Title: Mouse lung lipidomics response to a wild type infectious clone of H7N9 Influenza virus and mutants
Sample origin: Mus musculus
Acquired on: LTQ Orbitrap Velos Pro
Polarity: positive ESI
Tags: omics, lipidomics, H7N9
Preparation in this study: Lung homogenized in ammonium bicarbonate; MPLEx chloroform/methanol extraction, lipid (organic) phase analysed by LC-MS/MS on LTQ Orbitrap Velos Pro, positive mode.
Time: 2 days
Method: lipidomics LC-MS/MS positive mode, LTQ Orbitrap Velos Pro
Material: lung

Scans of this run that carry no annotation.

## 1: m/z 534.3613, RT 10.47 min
Major: 489.290	488.321	433.226
Minor: 432.326	489.964

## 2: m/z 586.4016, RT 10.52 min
Major: 487.376	541.310	568.345	569.364	505.429	526.325	523.179	431.316	581.488	527.348

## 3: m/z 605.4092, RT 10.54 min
Major: 547.338	546.377
Minor: 587.114	265.249	560.329

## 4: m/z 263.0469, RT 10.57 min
Major: 245.107	195.181	123.140	246.081	221.009	207.031	204.839
Minor: 227.131	203.070	231.154

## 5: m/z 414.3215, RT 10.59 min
Major: 414.320	211.059	355.255	369.243	193.104
Minor: 144.957	217.121	351.337	85.122	97.101

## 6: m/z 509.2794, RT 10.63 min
Major: 509.275	453.212
Minor: 454.221	491.209	464.304

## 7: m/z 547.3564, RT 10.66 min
Major: 405.316	203.143	502.283	106.050	218.166	362.277	176.935	509.282	343.731	484.550

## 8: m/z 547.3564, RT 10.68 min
Major: 502.278	529.373	487.296	488.346	362.296
Minor: 530.335	489.384	503.420	538.322	405.363

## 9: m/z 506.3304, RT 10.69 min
Major: 461.221	433.241	489.304	377.178	376.175	432.237
Minor: 353.187	375.166

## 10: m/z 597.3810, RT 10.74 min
Major: 579.322	552.259	561.693	467.387	580.300	539.176	423.255	449.312	541.140
Minor: 521.444

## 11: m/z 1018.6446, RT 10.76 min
Major: 532.314	531.284	931.696	1000.326	1001.032	736.104	876.731	871.447	733.216	897.633

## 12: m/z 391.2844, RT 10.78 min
Major: 148.965	279.104	113.073	166.977	261.070
Minor: 335.075	260.286	373.164

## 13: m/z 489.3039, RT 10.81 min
Major: 377.178	376.175	320.113	433.241	321.114
Minor: 375.173	319.110	432.242

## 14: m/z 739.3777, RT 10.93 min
Major: 721.549	554.502	722.405	679.436	641.541	631.452	545.479	727.533	693.197	627.396

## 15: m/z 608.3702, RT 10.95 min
Major: 590.389	591.461	608.375	563.416	507.282	533.286	546.831	552.275	553.329	572.480

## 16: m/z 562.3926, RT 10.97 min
Major: 517.227	487.332	544.362	545.452	499.298	504.479
Minor: 406.686	461.292	506.322	489.479

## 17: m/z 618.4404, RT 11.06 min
Major: 560.399	600.322	555.384	132.050	519.349	601.304	546.346	573.207	341.194	582.209

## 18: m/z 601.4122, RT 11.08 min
Major: 584.277	583.326	502.430	538.461	545.339	488.374	556.202	512.282	541.335	565.515

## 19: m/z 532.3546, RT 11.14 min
Major: 375.172	431.234	487.297
Minor: 532.354	319.109

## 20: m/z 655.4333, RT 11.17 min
Major: 599.354	545.362	597.421	637.279	600.314	470.367	543.217
Minor: 341.302	592.726	610.424

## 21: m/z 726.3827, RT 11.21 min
Major: 628.613	708.386	541.477	564.340	532.335	680.573	709.265	663.696	682.358	691.347

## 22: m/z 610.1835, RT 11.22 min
Major: 355.070	221.084	285.010	299.062	149.045	281.051	239.095	400.985
Minor: 415.037	418.996

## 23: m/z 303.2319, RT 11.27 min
Major: 285.178	267.209	257.103	286.117	243.233
Minor: 201.106	247.135	215.146	183.098	169.106

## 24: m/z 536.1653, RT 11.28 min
Major: 299.062	281.051	415.037	149.045	359.029	221.084	344.976	341.018	223.064	167.055

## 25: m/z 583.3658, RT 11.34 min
Major: 482.225	527.326	565.298	481.251	525.405	538.326	566.179	520.292
Minor: 453.286	462.155

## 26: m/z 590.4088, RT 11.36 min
Major: 545.275	573.554	530.536	572.412	554.664	527.399	503.472	325.097	427.487	492.392

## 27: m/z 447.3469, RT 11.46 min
Major: 311.286	289.143	141.114	431.143	307.202	391.198	211.013	429.307	312.300	297.224

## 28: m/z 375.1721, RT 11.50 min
Major: 319.110	375.173	263.047

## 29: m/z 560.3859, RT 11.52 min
Major: 515.362	487.361	542.470	543.215	497.555	422.465	500.237	479.411	291.294	431.195

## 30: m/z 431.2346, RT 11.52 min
Major: 375.172	319.109	98.984	263.047
Minor: 208.953	361.027

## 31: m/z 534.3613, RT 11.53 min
Major: 433.241	489.303	377.179	432.238	376.175	534.361	375.172
Minor: 488.300

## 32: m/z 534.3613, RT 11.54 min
Major: 489.303	488.366	433.251	432.247
Minor: 489.994	487.432

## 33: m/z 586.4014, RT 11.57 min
Major: 569.483	487.305	568.430	523.433	526.311	435.349	431.390	541.495	505.345
Minor: 469.989

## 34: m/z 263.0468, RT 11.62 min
Major: 245.123	221.038	163.148	217.207	235.225	203.055
Minor: 198.959	175.175	161.030	221.943

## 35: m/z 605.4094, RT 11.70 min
Major: 547.383	546.465
Minor: 542.392	560.299

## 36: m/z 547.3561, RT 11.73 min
Major: 502.160	529.292	362.230	487.210
Minor: 442.200	405.344	530.414	488.225	538.414	489.277

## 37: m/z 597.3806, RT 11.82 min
Major: 552.212	579.370	580.293	505.152	534.249	539.357	509.619	449.281	541.236	355.197

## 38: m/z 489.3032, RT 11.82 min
Major: 377.178	376.175	433.241	375.172
Minor: 321.117	320.112	432.238	319.110

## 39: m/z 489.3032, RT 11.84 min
Major: 433.194	432.237	377.173
Minor: 376.147	433.897	431.282

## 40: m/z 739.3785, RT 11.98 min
Major: 721.531	545.272	641.641	459.347	554.521	655.184	707.393	667.469	658.454	553.649

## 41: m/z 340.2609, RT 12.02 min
Major: 322.218	295.090	266.953	323.321	304.163	284.081	296.182	265.258	312.341	212.046

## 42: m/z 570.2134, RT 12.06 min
Major: 552.259	553.181	385.358	449.140	525.312
Minor: 507.173	465.367	311.237	489.461	293.280

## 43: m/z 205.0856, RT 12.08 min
Major: 149.036	163.953	163.101	187.208	146.966	145.034	177.129	188.068	159.140
Minor: 181.980

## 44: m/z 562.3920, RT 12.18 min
Major: 517.311	487.319	545.432	544.221	489.329	449.123	502.429	499.138
Minor: 470.155	402.200

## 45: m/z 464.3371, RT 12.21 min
Major: 408.138	447.156	419.263	446.277	298.104	243.219	297.030	409.115
Minor: 401.231	387.310

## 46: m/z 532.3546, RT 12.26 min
Major: 375.172	431.235	487.297
Minor: 532.354	319.109

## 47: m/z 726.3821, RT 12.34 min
Major: 708.506	531.352	690.259	688.331	681.248	566.171	666.441	667.572	532.281	663.523

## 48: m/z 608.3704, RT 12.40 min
Major: 546.892	590.361	591.429	563.506	541.167	553.313	510.540	507.318
Minor: 572.486	508.332

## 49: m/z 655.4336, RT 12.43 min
Major: 543.191	599.253	369.183	313.119	283.110	487.129
Minor: 181.026	95.086	119.086	105.069

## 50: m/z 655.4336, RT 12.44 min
Major: 599.267	600.286	543.311
Minor: 545.331	597.445	607.297

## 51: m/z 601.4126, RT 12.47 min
Major: 450.163	584.457	495.275	449.242	545.317	502.277	543.277	556.103	583.410	555.047

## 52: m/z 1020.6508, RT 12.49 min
Major: 928.940	1002.680	832.489	905.771	882.022	984.990	935.581	771.562	764.526	1003.609

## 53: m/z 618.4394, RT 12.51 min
Major: 573.385	560.388	600.438	132.092	601.402	519.362	546.419	335.311
Minor: 574.365	583.332

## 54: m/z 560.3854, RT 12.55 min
Major: 515.414	487.470	321.230	497.246	542.412	384.358	504.301
Minor: 461.381	340.227	339.402

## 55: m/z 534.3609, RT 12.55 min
Major: 377.178	376.175	433.240	375.174	320.113	432.237
Minor: 321.116	319.108	489.306	431.231

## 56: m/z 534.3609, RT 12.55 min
Major: 489.304	488.368	433.265	432.240
Minor: 489.943	487.332

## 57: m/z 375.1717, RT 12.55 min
Major: 319.110	375.172	263.047

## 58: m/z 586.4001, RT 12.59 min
Major: 487.372	526.377	569.524	431.276	541.366
Minor: 545.254	568.490	523.303	488.306	527.246

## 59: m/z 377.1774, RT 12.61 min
Major: 321.115	377.179	320.113	265.052	264.050
Minor: 263.047	319.108

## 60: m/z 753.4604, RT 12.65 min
Major: 736.586	267.150	735.517	655.584	738.563	679.738	695.333	694.287	650.776	487.720

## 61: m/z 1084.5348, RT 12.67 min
Major: 1066.829	966.786	1026.642	1048.309	1054.653	981.975	997.221	1017.888	952.896	939.238

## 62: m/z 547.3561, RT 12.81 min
Major: 502.255	530.365	529.297
Minor: 487.343	362.320	405.397	538.514	442.180	488.343	501.167

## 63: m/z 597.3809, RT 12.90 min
Major: 579.374	552.438	534.351	580.267	547.920	539.404	542.939	562.174	551.306	454.406

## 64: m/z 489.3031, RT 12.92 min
Major: 433.271	472.355	432.331	471.343	444.320
Minor: 489.297	431.438	426.233	377.287

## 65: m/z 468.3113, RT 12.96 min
Major: 450.317	184.045	104.100
Minor: 451.216

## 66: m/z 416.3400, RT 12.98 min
Major: 357.266	339.256	145.032	237.201	371.341	255.134	219.238
Minor: 353.336	398.324	85.089

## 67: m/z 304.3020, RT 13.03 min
Major: 304.300	212.237	91.054

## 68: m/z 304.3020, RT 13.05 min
Major: 287.165	286.183	212.230	259.008	241.101	113.107	269.201	107.123	244.102	260.176

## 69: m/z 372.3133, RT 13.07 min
Major: 313.208	327.175	309.111	211.143	85.042
Minor: 354.285	260.166	355.255	283.237	314.111

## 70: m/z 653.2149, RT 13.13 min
Major: 635.599	468.492	577.411	608.321	590.453	634.764	636.401	597.394	594.291	519.407

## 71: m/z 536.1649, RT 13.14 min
Major: 299.062	281.051	149.045	415.037	344.976	359.029	221.084	341.018	167.055	223.064

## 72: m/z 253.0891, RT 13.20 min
Major: 235.171	210.968	217.230	195.041	193.116	197.209
Minor: 207.235	189.162	169.116	175.045

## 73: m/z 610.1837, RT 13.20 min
Major: 355.070	221.084	285.009	299.062	149.045	281.051	400.984	239.095
Minor: 415.037	418.995

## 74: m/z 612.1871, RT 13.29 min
Major: 357.067	279.114	355.070	356.070	223.052	221.084	285.010	539.097	287.007	149.045

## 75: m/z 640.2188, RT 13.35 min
Major: 595.194	455.451	577.290	547.138	622.354	341.284	559.550	621.673	555.251
Minor: 596.074

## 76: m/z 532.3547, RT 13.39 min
Major: 375.172	431.235	487.297
Minor: 532.354	319.109

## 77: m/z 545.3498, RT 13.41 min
Major: 527.456	482.551	196.137	481.336	528.326	509.197	386.268	439.407	515.204	517.250

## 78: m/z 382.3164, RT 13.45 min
Major: 103.045	175.154	337.338	364.323
Minor: 365.405	319.326	347.338	323.156	324.032	217.194

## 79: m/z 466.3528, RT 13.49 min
Major: 421.355	448.299	449.293	403.330	434.290	410.242	406.419	245.280	408.234	407.280

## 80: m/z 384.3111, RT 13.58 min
Major: 339.277	227.085	103.078	337.246	175.178	366.270	321.310
Minor: 367.325	272.242	340.179

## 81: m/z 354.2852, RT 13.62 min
Major: 103.054	175.055	337.240
Minor: 336.326	309.177	267.050

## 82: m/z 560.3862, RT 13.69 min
Major: 515.407	542.411	543.495	487.398	459.322	403.219	497.509	441.266	222.133	500.511

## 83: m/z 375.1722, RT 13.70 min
Major: 263.047	319.110	375.172

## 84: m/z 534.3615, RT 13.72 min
Major: 489.281	488.339	433.222	432.234
Minor: 489.911	487.591

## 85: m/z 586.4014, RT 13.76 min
Major: 487.265	545.187	526.369	569.466	431.227	586.410
Minor: 568.314	541.323	523.312	525.204

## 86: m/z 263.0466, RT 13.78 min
Major: 245.170	246.070	183.123	207.098
Minor: 189.184	179.135	227.230	165.130	182.194	151.173

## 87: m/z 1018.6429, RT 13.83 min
Major: 532.358	531.377
Minor: 920.882	826.667	1000.859	461.363	982.688	425.277	888.776	848.214

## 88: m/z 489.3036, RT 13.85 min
Major: 377.178	376.175	320.112	321.115
Minor: 433.243	375.175	319.110

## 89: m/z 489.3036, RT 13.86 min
Major: 433.251	432.291	377.170
Minor: 376.174	431.271

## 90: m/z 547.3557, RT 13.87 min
Major: 502.335	530.386	529.367	487.297	488.343	501.531
Minor: 405.389	491.351	362.359

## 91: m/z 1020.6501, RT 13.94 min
Major: 781.495	1002.468	757.469	649.125	981.819	533.330	794.899	802.383	749.545	510.329

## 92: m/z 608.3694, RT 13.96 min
Major: 590.368	591.280	563.419	507.220	553.306	549.309	552.282	550.394	510.401	545.374

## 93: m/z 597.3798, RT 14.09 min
Major: 552.430	579.249	534.458	538.162	539.155	524.247	541.211	510.376	580.353	494.967

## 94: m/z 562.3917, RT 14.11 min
Major: 517.261	487.356	544.455	499.401	461.192	506.392	545.369	553.619	481.384	463.229

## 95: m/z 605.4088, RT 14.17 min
Major: 547.380	546.404
Minor: 587.358	265.157

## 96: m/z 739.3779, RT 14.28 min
Major: 721.442	641.582	707.403	722.545	652.488	554.345	274.235	570.330	680.817	640.463

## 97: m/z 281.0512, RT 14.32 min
Major: 263.190	245.216
Minor: 235.230	207.177	221.204	223.098	193.219	211.224	165.173	265.034

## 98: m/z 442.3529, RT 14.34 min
Major: 397.308	239.173	383.290	144.970	245.216	221.193	271.195	379.303	424.372	263.225

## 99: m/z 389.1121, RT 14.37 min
Major: 333.090	333.135	149.023	367.922	352.014	302.205	110.127	118.089	281.844	189.871

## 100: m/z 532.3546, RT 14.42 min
Major: 375.172	431.234	487.297
Minor: 532.354	319.109

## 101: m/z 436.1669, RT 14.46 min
Major: 391.116	390.350	299.055
Minor: 373.103	297.181	418.316

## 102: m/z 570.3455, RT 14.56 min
Major: 552.377	184.005	553.423
Minor: 509.205	184.995	385.254

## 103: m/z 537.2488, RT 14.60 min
Major: 300.062	299.062	149.045	282.051	281.051	416.037	184.073	345.977	344.975	360.030

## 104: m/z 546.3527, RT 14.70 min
Major: 529.410	528.330	184.048	501.238
Minor: 485.257	361.275	185.011	546.351	186.010

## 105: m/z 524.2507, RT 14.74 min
Major: 481.233	506.345	479.320	339.257
Minor: 163.981	482.188	401.336	383.285

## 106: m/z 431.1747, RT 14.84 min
Major: 375.123	335.180	320.887	318.950	271.199	343.045	279.112	241.180
Minor: 215.063	353.267

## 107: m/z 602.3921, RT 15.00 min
Major: 544.373	585.391	584.349	539.500	543.359	503.096	528.200
Minor: 542.394	517.451	541.555

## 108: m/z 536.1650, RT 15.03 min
Major: 299.062	281.051	415.037	149.045	184.073	221.084	359.028	344.976	341.018
Minor: 503.107

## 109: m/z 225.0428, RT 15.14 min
Major: 209.012	207.152	189.150
Minor: 183.180	179.207	197.214	165.087	109.147	151.157	141.115

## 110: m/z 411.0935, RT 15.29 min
Major: 393.299	392.343	216.979	368.951	394.264	351.128	367.139	348.250	375.336	327.150

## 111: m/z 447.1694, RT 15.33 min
Major: 335.109	391.091	279.051	271.148	258.953	215.040
Minor: 222.955	431.103	241.152	289.180

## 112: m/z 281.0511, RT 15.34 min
Major: 263.234	245.267	221.115	235.174
Minor: 207.106	264.250	155.064	139.177	163.182	123.138

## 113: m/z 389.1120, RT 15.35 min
Major: 371.211	344.232	372.207	326.362	333.293	297.104	353.339	329.215	279.177
Minor: 270.034

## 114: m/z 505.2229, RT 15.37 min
Major: 445.262	505.228	364.279	446.233	376.178	463.775	258.957	125.000	273.154	225.008

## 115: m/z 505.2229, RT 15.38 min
Major: 488.291	487.305	445.265	364.353
Minor: 486.336	362.320	449.200	363.319	485.328	442.253

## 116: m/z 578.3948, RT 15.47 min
Major: 520.312	560.407	515.490	533.404	561.463	448.434	543.330
Minor: 518.435	542.502	465.254

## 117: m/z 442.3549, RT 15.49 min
Major: 397.258	271.171	424.205	379.263	270.241	383.317	425.233	239.175
Minor: 242.157	144.963

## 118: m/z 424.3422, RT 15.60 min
Major: 407.282	379.120	406.321	365.143	361.171	230.231	245.205	263.180	269.110	175.078
